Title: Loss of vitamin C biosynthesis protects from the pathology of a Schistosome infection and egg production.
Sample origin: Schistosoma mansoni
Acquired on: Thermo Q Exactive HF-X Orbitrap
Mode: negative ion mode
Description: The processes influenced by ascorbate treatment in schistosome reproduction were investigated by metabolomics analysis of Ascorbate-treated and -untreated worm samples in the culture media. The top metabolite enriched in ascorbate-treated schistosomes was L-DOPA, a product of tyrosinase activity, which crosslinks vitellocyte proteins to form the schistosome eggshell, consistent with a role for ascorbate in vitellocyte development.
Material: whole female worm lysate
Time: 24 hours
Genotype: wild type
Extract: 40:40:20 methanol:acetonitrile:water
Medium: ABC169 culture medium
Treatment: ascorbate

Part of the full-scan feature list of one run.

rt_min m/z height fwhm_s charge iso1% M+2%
13.78 407.902 2.4e5 82 - - -
13.80 238.892 5.8e5 13 - - -
13.80 225.426 9.6e4 10 - - -
13.82 179.056 2.0e6 29 - - -
13.82 164.980 3.5e5 35 - - -
13.82 165.015 2.5e5 20 - - -
13.84 156.991 1.9e6 24 - - -
13.84 137.004 1.7e6 16 - - -
13.84 101.024 1.0e6 19 - - -
13.84 165.059 4.7e5 9 1 9 -
13.84 263.035 2.9e5 112 - - -
13.84 165.016 2.3e5 8 - - -
13.84 165.007 1.1e5 12 - - -
13.84 165.030 1.0e5 10 - - -
13.86 154.960 2.5e5 132 - - -
13.88 116.929 2.1e6 36 - - -
13.88 99.006 7.9e5 209 - - -
13.88 310.915 1.5e5 64 - - -
13.92 292.959 3.2e5 132 - - -
13.92 223.020 1.4e5 105 - - -
13.94 74.025 4.1e5 53 - - -
13.95 94.981 2.0e6 7 - - -
13.97 165.023 3.4e5 67 - - -
13.99 166.054 6.3e5 312 1 7 5
13.99 408.899 1.6e5 74 - - -
13.99 119.011 1.5e5 76 - - -
14.05 101.061 1.7e6 7 - - -
14.05 329.925 1.4e5 113 1 28 -
14.07 89.024 3.0e6 12 - - -
14.07 134.047 9.7e5 8 - - -
14.07 232.937 1.2e5 116 - - -
14.07 223.029 1.1e5 81 - - -
14.11 172.958 1.6e6 24 - - -
14.11 388.892 2.2e5 135 - - -
14.11 262.955 1.7e5 111 - - -
14.13 210.932 2.9e5 113 - - -
14.13 165.015 2.7e5 8 - - -
14.15 165.059 3.6e5 14 - - -
14.15 94.994 2.8e5 8 - - -
14.17 94.981 2.1e6 16 - - -
